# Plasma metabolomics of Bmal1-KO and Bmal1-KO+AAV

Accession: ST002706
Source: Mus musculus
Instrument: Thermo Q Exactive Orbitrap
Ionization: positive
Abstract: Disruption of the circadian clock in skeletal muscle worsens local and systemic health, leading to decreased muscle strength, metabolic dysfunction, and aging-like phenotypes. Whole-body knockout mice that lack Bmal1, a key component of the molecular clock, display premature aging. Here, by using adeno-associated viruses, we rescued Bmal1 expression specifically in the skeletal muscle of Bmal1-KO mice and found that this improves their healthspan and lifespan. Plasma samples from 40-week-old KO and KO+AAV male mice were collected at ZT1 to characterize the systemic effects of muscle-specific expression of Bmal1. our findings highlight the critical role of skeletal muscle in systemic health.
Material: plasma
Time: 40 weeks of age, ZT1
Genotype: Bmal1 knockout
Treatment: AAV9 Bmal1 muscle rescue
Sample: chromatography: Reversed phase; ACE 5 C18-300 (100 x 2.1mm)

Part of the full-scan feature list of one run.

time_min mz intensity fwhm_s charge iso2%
1.39 227.079 2.0e5 2 - -
1.39 126.091 1.6e5 3 - -
1.40 134.044 5.8e5 4 - -
1.40 198.037 1.9e5 3 - -
1.40 176.055 1.8e5 3 - -
1.40 244.111 4.4e5 3 1 -
1.40 177.039 2.5e5 3 - -
1.40 179.013 2.2e5 15 - -
1.40 227.042 1.2e5 3 - -
1.41 161.044 1.2e5 17 - -
1.41 151.018 1.8e5 10 - -
1.41 173.042 1.5e5 3 - -
1.41 152.002 1.4e5 17 - -
1.41 130.050 3.2e5 4 - -
1.42 131.016 1.5e5 5 - -
1.42 211.068 6.3e5 3 1 -
1.42 172.060 2.5e5 3 - -
1.42 174.112 1.4e5 5 - -
1.42 188.022 1.8e5 14 - -
1.43 133.561 6.4e5 3 - -
1.43 134.057 1.9e5 3 - -
1.43 267.106 3.0e5 5 1 -
1.44 124.036 1.6e5 2 - -
1.44 144.047 4.2e5 5 - -
1.44 266.114 8.8e5 5 - -
1.44 127.050 3.6e5 3 - -
1.44 148.060 1.5e5 3 - -
1.45 185.055 4.0e5 3 1 -
1.45 244.128 3.6e5 4 1 -
1.46 90.526 4.6e5 8 - -
1.46 188.102 1.3e5 3 - -
1.47 160.025 3.2e5 3 - -
1.47 190.082 1.2e5 3 - -
1.47 218.112 2.3e5 3 - -
1.47 144.528 1.9e5 3 - -
1.48 231.097 1.1e6 3 1 -
1.48 253.179 1.4e5 78 - -
1.48 129.127 2.0e5 96 - -
1.49 169.122 1.4e5 67 - -
1.49 171.039 3.0e5 3 - -
1.49 213.086 1.4e5 3 - -
1.49 114.032 1.3e5 2 - -
1.49 258.143 1.8e5 4 - -
1.49 157.096 1.2e5 4 - -
1.50 441.122 3.2e5 2 - -
1.50 79.018 6.5e5 9 - -
1.50 117.055 3.0e5 62 - -
1.50 74.024 2.3e5 3 - -
1.50 166.053 2.1e5 2 - -
1.50 87.027 1.5e5 2 - -
1.50 125.060 1.4e5 68 - -
1.50 111.081 1.4e5 68 - -
1.51 247.092 1.0e6 3 1 -
1.51 152.070 1.0e6 4 1 -
1.51 135.044 5.1e5 3 1 -
1.51 115.039 2.3e5 5 - -
1.51 194.022 2.0e5 3 - -
1.52 252.076 1.2e5 4 - -
1.52 285.047 3.8e5 2 1 -
1.52 187.144 2.6e5 4 - -
1.52 256.128 2.1e5 3 - -
1.52 143.959 2.1e5 53 - -
1.52 215.042 1.6e5 2 - -
1.52 174.052 1.3e5 4 - -
1.53 199.068 8.0e5 2 1 -
1.53 276.154 1.2e5 3 - -
1.53 147.029 2.9e5 3 - -
1.53 144.957 2.0e5 62 - -
1.53 324.121 1.5e5 2 - -
1.53 242.113 1.3e5 5 - -
1.54 213.026 4.7e5 4 - -
1.54 129.066 4.3e5 5 - -
1.54 198.056 1.4e5 4 - -
1.54 203.102 3.7e5 5 1 -
1.55 219.079 2.0e5 4 - -
1.56 88.076 1.5e5 27 - -
1.56 134.044 2.2e5 4 - -
1.56 158.045 1.5e5 3 - -
1.56 157.060 7.3e5 4 1 -
1.56 176.055 4.2e5 3 - -
1.56 130.050 3.6e5 4 - -
1.56 134.081 2.2e5 3 - -
1.56 198.037 1.5e5 3 - -
1.57 187.031 1.7e5 3 2 -
1.58 155.045 4.5e5 3 1 -
1.58 179.044 3.2e5 3 1 -
1.58 171.534 3.0e5 3 - -
1.58 283.032 1.9e5 5 - -
1.58 125.023 1.3e5 5 - -
1.58 136.062 4.1e5 3 - -
1.59 131.081 2.2e5 7 - -
1.59 153.063 2.8e5 3 - -
1.61 173.092 1.9e5 4 - -
1.62 107.070 1.2e5 4 - -
1.63 212.102 2.1e5 3 - -
1.63 318.128 1.2e5 4 - -
1.64 208.063 2.4e5 3 - -
1.64 171.026 4.7e5 3 - -
1.65 131.034 9.6e5 3 1 -
1.66 142.086 4.8e5 5 1 -
1.66 159.008 3.0e5 3 - -
1.66 137.026 3.0e5 3 - -
1.66 100.040 2.3e5 3 - -
1.66 154.097 1.2e5 3 - -
1.67 113.024 3.0e5 6 - -
1.67 164.068 1.7e5 4 - -
1.67 256.128 1.4e5 4 - -
1.67 205.050 1.4e5 2 - -
1.67 157.047 1.8e5 4 - -
1.68 229.045 4.2e5 6 1 5
1.68 128.951 3.3e5 53 - -
1.68 187.143 1.6e5 5 - -
1.69 162.967 1.8e5 44 - -
1.70 143.031 1.2e5 3 - -
1.70 263.170 3.8e5 3 1 -
1.71 139.963 1.2e5 54 - -
1.72 139.050 3.0e5 3 1 -
1.72 210.075 1.2e5 4 - -
1.72 217.129 1.7e5 3 - -
1.72 184.985 2.9e5 53 - -
1.72 136.037 1.6e5 4 - -
1.73 266.074 8.8e5 4 1 -
1.73 509.159 8.3e5 3 1 4
1.73 383.152 6.1e5 5 1 -
1.73 138.055 3.1e5 4 1 -
1.73 148.060 2.7e5 4 - -
1.73 197.053 1.8e5 4 - -
1.73 226.068 1.4e5 5 - -
1.73 186.076 1.3e5 3 - -
1.74 79.018 9.3e5 27 - -
1.74 88.024 9.2e5 25 - -
1.74 99.531 5.7e5 26 - -
1.74 198.087 1.9e5 3 - -
1.74 102.055 1.9e5 4 - -
1.74 282.048 1.6e5 6 - -
1.75 186.980 1.1e5 53 - -
1.75 348.069 4.5e5 3 1 -
1.76 120.024 3.4e5 50 - -
1.76 131.034 3.8e5 4 1 -
1.77 312.110 3.0e5 4 1 -
1.79 90.526 8.7e5 28 - -
1.79 261.071 1.6e5 6 - -
1.79 162.058 1.4e5 4 - -
1.80 155.031 2.6e5 3 - -
1.81 182.985 4.7e5 54 - -
1.81 213.123 5.1e5 3 1 -
1.82 140.032 9.6e5 3 1 -
1.82 90.055 5.9e5 4 - -
1.82 100.040 2.9e5 4 - -
1.83 210.087 2.0e5 4 - -
1.83 269.123 1.2e5 3 - -
1.83 151.047 4.6e5 3 - -
1.83 129.066 3.0e5 4 - -
1.83 174.123 1.2e5 3 - -
1.83 151.035 1.2e5 50 - -
1.84 176.164 3.1e5 4 1 -
1.85 258.144 2.5e5 4 1 -
1.85 215.065 1.4e5 4 - -
1.86 86.097 6.5e5 5 1 -
1.86 158.117 5.5e5 5 1 -
1.86 161.969 2.4e5 51 - -
1.86 162.076 6.0e5 4 1 -
1.87 180.099 1.3e5 5 - -
1.87 274.139 1.2e5 7 - -
1.87 127.036 4.7e5 3 - -
1.87 105.055 2.8e5 3 - -
1.87 184.058 2.5e5 4 - -
1.87 86.060 1.8e5 5 - -
1.88 120.065 2.2e5 4 - -
1.88 172.040 1.1e6 4 1 4
1.88 156.042 4.7e5 10 - -
1.88 257.146 1.7e5 9 - -
1.88 195.115 1.4e5 4 - -
1.90 175.023 1.2e5 3 - -
1.91 148.096 2.0e5 5 - -
1.92 130.966 4.5e5 50 - -
1.93 153.546 1.2e5 3 - -
1.93 109.029 1.2e5 4 - -
1.93 229.974 1.3e5 3 - -
1.93 247.057 1.2e5 3 - -
1.94 84.045 5.2e5 3 1 -
1.94 210.075 3.6e5 2 - -
1.94 226.128 3.4e5 3 - -
1.94 145.049 3.3e5 5 1 -
1.95 155.045 2.3e5 4 - -
1.95 259.091 4.9e5 3 1 -
1.95 110.009 3.8e5 49 - -
1.95 377.129 2.2e5 3 - -
1.95 190.143 2.2e5 3 - -
1.95 125.986 6.3e5 46 - -
1.95 157.060 1.9e5 10 - -
1.95 122.060 1.6e5 3 - -
1.95 164.073 1.5e5 2 - -
1.95 110.060 1.2e5 3 - -
1.96 163.060 1.6e5 5 - -
1.96 298.077 5.2e5 2 - -
1.96 315.079 3.6e5 5 - -
1.96 390.981 3.1e5 3 1 21
1.96 192.021 1.4e5 3 - -
1.97 207.012 3.7e5 3 - -
1.97 270.998 3.5e5 4 - -
1.97 242.113 3.4e5 4 - -
1.97 397.042 2.5e5 3 - -
1.97 141.040 2.4e5 3 - -
1.97 153.091 2.4e5 81 - -
1.97 353.057 2.2e5 3 - -
1.97 197.013 1.4e5 4 - -
1.97 152.008 1.2e5 3 - -
1.97 252.987 3.2e5 4 - -
1.97 375.009 2.3e5 4 1 -
1.97 139.075 1.6e5 5 - -
1.97 183.101 1.1e5 67 - -
1.97 359.045 3.2e5 3 1 -
1.97 543.038 1.9e5 3 1 -
1.97 389.973 1.7e5 4 - -
1.98 186.033 2.5e5 4 - -
1.98 268.959 2.0e5 4 - -
1.98 375.039 2.0e5 3 - -
1.98 157.083 1.9e5 54 - -
1.98 255.020 1.3e5 4 - -
1.98 267.951 2.2e5 4 - -
1.99 100.039 3.1e5 4 - -
1.99 90.055 7.1e5 4 - -
1.99 233.076 1.7e5 5 1 -
2.00 290.134 3.4e5 3 1 -
2.00 130.008 3.0e5 52 - -
2.00 200.139 4.3e5 3 1 -
2.00 158.002 3.2e5 51 - -
2.01 185.055 7.2e5 12 1 -
2.01 203.066 5.3e5 12 1 -
2.01 225.048 3.2e5 9 - -
2.03 175.023 3.4e5 4 1 -
2.03 210.060 3.1e5 4 - -
2.03 157.013 2.6e5 4 1 -
2.03 193.034 1.4e5 4 - -
2.03 147.028 5.4e5 4 1 -
2.04 139.002 2.5e5 4 1 -
2.04 145.512 1.6e5 4 - -
2.04 154.047 8.3e5 5 1 -
2.04 114.055 6.1e5 4 - -
2.04 132.065 5.9e5 6 1 -
2.06 169.058 1.3e5 3 - -
2.06 147.076 1.3e5 4 - -
2.07 175.003 9.1e5 3 1 5
2.07 118.123 6.4e5 10 - -
2.07 135.011 5.4e5 3 1 -
2.07 231.060 4.8e5 5 - -
2.07 230.149 4.2e5 4 1 -
2.07 153.021 2.1e5 3 - -
2.07 170.048 1.3e5 3 - -
2.07 247.128 1.2e5 4 - -
2.07 190.118 2.3e5 3 - -
2.07 175.107 1.6e5 3 - -
2.07 253.042 1.3e5 5 - -
2.07 213.050 1.2e5 4 - -
2.09 105.003 1.5e5 16 - -
2.10 97.008 1.5e5 15 - -
2.10 153.063 1.4e5 3 - -
2.10 148.977 5.0e5 15 - -
2.11 159.969 1.1e6 53 - -
2.11 128.019 9.1e5 45 - -
2.11 139.982 2.8e5 44 - -
2.11 186.956 2.3e5 45 - -
2.11 130.017 1.4e5 16 - -
2.12 189.086 2.1e5 6 - -
2.12 83.022 1.9e5 17 - -
2.12 189.122 1.6e5 3 - -
2.13 231.097 3.9e5 4 1 -
2.13 178.016 3.9e5 5 1 -
2.13 200.972 1.7e5 50 - -
2.14 308.103 2.1e5 3 1 -
2.14 155.081 4.4e5 4 1 -
2.14 247.139 1.5e5 3 - -
2.14 125.002 1.5e5 43 - -
2.14 128.070 1.4e5 4 - -
2.15 103.039 4.3e5 6 - -
2.15 197.984 1.2e5 4 - -
2.15 109.521 1.2e5 4 - -
2.15 125.021 4.6e5 4 - -
2.17 176.971 3.1e5 41 - -
2.17 102.970 1.6e5 38 - -
2.17 148.018 1.3e5 16 - -
2.18 166.086 2.8e5 3 1 -
2.19 143.996 2.7e5 41 - -
2.19 286.139 2.6e5 4 1 -
2.19 84.960 2.5e5 43 - -
2.20 210.087 1.8e5 3 - -
2.21 253.042 3.7e5 5 1 -
2.22 167.074 2.4e5 3 - -
2.23 189.055 2.3e5 3 - -
2.24 189.006 2.9e5 7 - -
2.24 191.039 2.4e5 6 - -
2.24 113.031 1.6e5 5 - -
2.24 165.033 1.2e5 5 - -
2.24 221.981 3.4e5 6 - -
2.24 193.028 2.9e5 6 - -
2.25 204.979 9.3e5 6 - -
2.25 173.029 3.4e5 6 - -
2.25 244.997 1.9e5 6 1 -
2.25 110.528 2.8e5 5 - -
2.25 125.045 2.4e5 4 - -
2.25 142.038 1.4e5 3 - -
2.26 226.081 8.2e5 3 1 -
2.26 248.063 2.7e5 4 1 -
2.26 365.142 2.7e5 3 1 -
2.26 293.053 1.9e5 4 1 -
2.26 351.095 9.4e5 3 - -
2.26 337.105 5.3e5 3 1 -
2.26 367.067 4.9e5 3 - -
2.26 275.047 3.5e5 4 1 -
2.26 133.535 3.3e5 3 - -
2.26 218.995 2.9e5 4 - -
2.26 357.064 2.2e5 3 1 -
2.26 369.068 2.0e5 3 1 -
2.26 265.058 1.8e5 3 - -
2.26 161.012 1.6e5 5 - -
2.26 265.021 1.5e5 4 - -
2.26 264.037 1.5e5 3 - -
2.27 335.117 7.0e5 3 1 -
2.27 366.059 6.8e5 3 - -
2.27 167.046 3.0e5 3 - -
2.27 90.015 1.3e5 4 - -
2.27 263.020 1.1e6 4 1 -
2.27 247.048 5.1e5 4 - -
2.27 99.020 3.0e5 4 - -
2.27 249.081 2.5e5 4 - -
2.27 234.062 1.4e5 3 - -
2.27 203.022 1.4e5 4 - -
2.27 164.992 1.3e5 4 - -
2.27 352.098 1.2e5 3 - -
2.27 187.044 1.2e5 4 - -
2.27 128.070 1.2e5 5 - -
2.28 124.028 1.0e6 4 - -
2.28 217.987 2.8e5 4 - -
2.28 253.065 2.3e5 4 - -
2.28 143.001 2.2e5 5 - -
2.28 277.076 1.9e5 4 1 -
2.28 122.081 1.4e5 4 - -
2.28 101.523 1.4e5 5 - -
2.28 186.112 1.2e5 3 - -
2.28 144.541 1.2e5 4 - -
2.28 221.023 1.2e5 5 - -
2.29 203.971 3.4e5 6 - -
2.29 134.026 3.0e5 3 - -
2.29 182.030 2.4e5 3 - -
2.29 188.034 1.3e5 2 - -
2.29 314.122 3.0e5 3 1 -
2.29 206.979 1.4e5 5 - -
2.30 176.065 8.7e5 4 - -
2.30 132.143 8.5e5 1 - -
2.31 257.146 2.1e5 10 - -
2.31 219.133 1.7e5 6 - -
2.31 87.081 1.2e5 4 - -
2.32 170.058 1.7e5 3 - -
2.32 285.178 2.5e5 3 - -
2.32 329.141 1.5e5 3 - -
2.32 186.980 1.3e5 1 - -
2.32 113.054 1.2e5 4 - -
2.32 73.065 2.9e5 8 - -
2.32 263.195 2.4e5 3 - -
2.32 75.032 1.3e5 3 - -
2.33 99.081 3.7e5 146 - -
2.33 432.236 1.5e5 3 - -
2.33 87.094 2.8e5 4 - -
2.33 357.139 2.3e5 5 - -
2.33 478.172 2.2e5 4 - -
2.33 228.097 5.6e5 4 - -
2.33 70.013 2.1e5 6 - -
2.34 266.053 7.3e5 5 - -
2.34 251.082 2.3e5 5 - -
2.34 216.054 1.2e5 3 - -
2.34 154.967 1.1e5 2 - -
2.34 368.160 1.4e5 3 - -
2.34 212.052 1.5e5 4 - -
2.35 477.169 8.9e5 4 - -
2.35 81.521 1.3e5 1 - -
2.35 135.109 1.2e5 3 - -
2.35 367.157 8.2e5 5 - -
2.35 240.095 1.4e5 5 - -
2.35 190.070 3.6e5 4 - -
2.35 86.119 1.7e5 1 - -
2.36 153.054 1.2e5 16 - -
2.36 201.086 2.1e5 3 - -
2.36 218.112 2.0e5 4 - -
2.37 116.070 5.7e5 5 - -
2.37 86.076 1.3e5 1 - -
2.37 190.118 5.6e5 4 - -
2.38 139.962 1.4e5 7 - -
2.38 132.141 4.6e5 1 - -
2.38 132.066 1.0e6 4 1 -
2.38 90.055 5.4e5 4 - -
2.38 114.055 2.6e5 4 - -
2.38 176.029 1.4e5 4 - -
2.39 230.149 5.9e5 4 1 -
2.39 149.018 3.5e5 2 - -
2.40 105.049 1.0e6 3 1 -
2.40 104.042 4.1e5 3 - -
2.40 113.031 2.7e5 4 - -
2.40 230.124 1.5e5 3 - -
2.40 153.049 1.3e5 2 - -
